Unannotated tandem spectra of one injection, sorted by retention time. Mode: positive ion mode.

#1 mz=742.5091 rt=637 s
high | 742.5138 184.0733
mid | 439.3754 573.4908 599.5046 437.3619 603.5360
low | 117.0921 459.3467 606.5405 602.5137 605.5473 600.5098 306.2838 89.0594

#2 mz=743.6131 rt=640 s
high | 743.6142 184.0702
mid | 573.4841 599.5077 605.5432
low | 437.3661 741.8359 601.5226 741.5072 306.2778 574.4966 461.3487 459.3463 439.3844 603.5308 487.3661 339.2966

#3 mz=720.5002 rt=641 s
high | 720.4989 717.6019
mid | 718.6006 184.0719 576.5126 621.4913
low | 120.9667 599.4849 439.3843 141.1649 718.8245 411.3465 717.4946

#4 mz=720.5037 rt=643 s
high | 720.4984 717.5994
mid | 718.6060 184.0737 621.4843 576.4986
low | 599.5082 433.3269 439.3815 717.4595 577.5155 603.5281 141.1658 718.8193 505.3250

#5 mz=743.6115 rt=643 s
high | 743.6180 184.0738
mid | 599.5067 573.4901 605.5485
low | 437.3638 574.4827 741.4933 606.5575 741.4540 600.5163 741.8275 722.4754 439.3697 577.5176

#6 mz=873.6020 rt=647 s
high | 873.6002 184.0731
low | 794.0468 870.7004 871.7056 505.3332 737.4974 793.5469 447.2942 621.4144 157.1037

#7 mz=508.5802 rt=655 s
high | 508.5835
mid | 506.5298
low | 505.5186

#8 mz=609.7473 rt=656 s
high | 609.7462
mid | 236.2372
low | 310.3085 371.7499 447.2951

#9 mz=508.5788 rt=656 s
high | 508.5824
mid | 506.5297

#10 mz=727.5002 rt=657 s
high | 727.5004
low | 685.4338 257.1934 85.1008

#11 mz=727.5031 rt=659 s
high | 727.5062
low | 184.0753 685.4286 725.1453 141.1657

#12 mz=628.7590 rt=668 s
high | 628.7603
low | 621.4210 496.3224 409.2667 438.2865 525.3689 351.2171 447.2936

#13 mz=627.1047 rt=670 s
high | 624.0307 624.4203 624.0836 624.7559
mid | 624.1469 447.2920 371.2368 331.2094 542.0089 389.2530 563.3738 625.4037 505.3391 525.3494
low | 117.0905 313.2052 380.7433 625.0941 496.3258

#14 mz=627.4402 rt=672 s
high | 624.4207 624.0876 624.7550 624.0305 625.0867
mid | 447.2933 563.3745 389.2522 409.2698 117.0885 624.1567 505.3353 621.4212

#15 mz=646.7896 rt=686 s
high | 643.4282 643.7678 644.0996 467.3088 563.3754 644.4361 438.2979 409.2667
mid | 505.3461 447.2913 389.2557 583.4095 525.3530 380.7470 175.1329

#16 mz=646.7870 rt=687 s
high | 643.7673 643.4345 644.1089 644.4382
mid | 525.3475 621.4176 447.2944 87.0443 380.2411 505.3333 233.1734 632.7545 563.3726 622.4318 409.2762 438.2908 644.7745 417.2480

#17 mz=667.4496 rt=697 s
high | 667.4530
low | 651.7742 505.3401 664.1855 409.2658 621.4196 87.0453 438.2875

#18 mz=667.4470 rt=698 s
high | 667.4477
low | 438.2842 664.4340 664.1869 652.1055 423.2637 175.1333 649.4091 496.3273 200.1231 481.3101 409.2666

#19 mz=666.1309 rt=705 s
high | 663.1157 663.4523 662.7838
mid | 664.4442 663.8068 186.1245 409.2698 505.3291 651.4387 409.7636 664.1934 525.3531 389.2503 664.1169 591.3790 417.2451
low | 380.2398 447.2989 496.3322 621.4210

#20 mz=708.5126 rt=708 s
high | 607.3926 551.3275 663.4543 495.2657 608.3948 664.4587 552.3311
mid | 496.2689
low | 439.2067 553.3414 665.4579 609.3964 663.3683 705.4738 706.1422 708.5121 551.2411 440.2083 497.2772 609.3419 363.1684

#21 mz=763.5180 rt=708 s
high | 101.0708 184.0724
mid | 185.0774
low | 760.5752 102.0731 760.1779 186.0715 124.9993 760.5012 761.5945

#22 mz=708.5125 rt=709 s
high | 607.3926 495.2652 551.3300 663.4547 552.3300 608.3931 664.4544
mid | 496.2672 705.8047 439.2014
low | 665.4574 553.3376 609.3995 363.1696 497.2713 496.3295 706.1381 705.4704

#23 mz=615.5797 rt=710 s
high | 615.5803
low | 615.4720

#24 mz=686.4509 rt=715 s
high | 686.4493
low | 671.1128 683.4558 481.3059 670.7798 533.3330 409.2723 671.4373 475.2876 417.2489 87.0452 452.2820 649.4105 394.2457 447.2984

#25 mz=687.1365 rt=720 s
high | 687.1360 685.4354
low | 380.2452 409.2702 621.4129 563.3742 467.3050 559.5150 351.2231 447.2907 438.2881 389.2481 313.2001 634.5496 429.2850

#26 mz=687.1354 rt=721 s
high | 687.1348
mid | 685.4351
low | 467.8127 505.3397 467.3133 438.2799 389.2552 563.3760 525.3597 423.2643 685.3126

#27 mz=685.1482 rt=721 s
high | 682.4617 682.1268 467.3026 682.7984
mid | 409.2702 186.1231 438.2847 380.2551 496.3283 389.2530 380.7480 683.1182 525.8580 683.4129 351.2229 439.2927

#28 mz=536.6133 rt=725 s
high | 536.6125
mid | 282.2796
low | 299.3035 533.2765

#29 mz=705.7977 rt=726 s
high | 705.7974
low | 690.7927 533.3304 703.5482 703.2197 690.4773 663.4431 687.1270 510.3269 87.0438 452.2792 475.2968 682.1284 690.1299

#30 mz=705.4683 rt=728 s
high | 705.4625
mid | 703.5425
low | 533.3304 539.3412 690.8054 394.2429 452.2779 551.3265 423.7702 641.4990 650.4012 423.2625 690.1307 509.8181

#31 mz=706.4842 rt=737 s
high | 706.4785
mid | 703.5430
low | 704.5471 704.4963 447.2937 409.2641 467.3125 467.8130 690.1155 438.2859

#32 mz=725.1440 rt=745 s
high | 725.1450
mid | 685.4211
low | 722.4794 423.2602 706.1439 706.4820 453.3012 510.3320 710.1428

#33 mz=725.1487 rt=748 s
high | 725.1440
mid | 685.4362 686.4391
low | 452.2829 625.5092 481.2968 510.3273 721.4742

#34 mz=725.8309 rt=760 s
high | 725.8329
mid | 685.4412 686.4401
low | 496.3263 120.9673 157.1023

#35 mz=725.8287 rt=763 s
high | 725.8301
mid | 685.4332
low | 686.4434 438.2921

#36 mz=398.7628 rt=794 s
high | 337.2031
mid | 133.9714 319.1962 355.2172 338.2055 115.9626 331.2144 163.0160 124.9972 116.9714 86.0961
low | 313.2021 131.9730 149.9844 295.2029 393.9756 117.9540 125.9912 224.9407 371.9666 184.0722 197.9860

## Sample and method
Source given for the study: food metagenome
Instrument: maXis
Method: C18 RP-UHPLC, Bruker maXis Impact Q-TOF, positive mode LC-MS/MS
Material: food and beverage
Extract: ethanol
Project: Global Foodomics dataset 3500
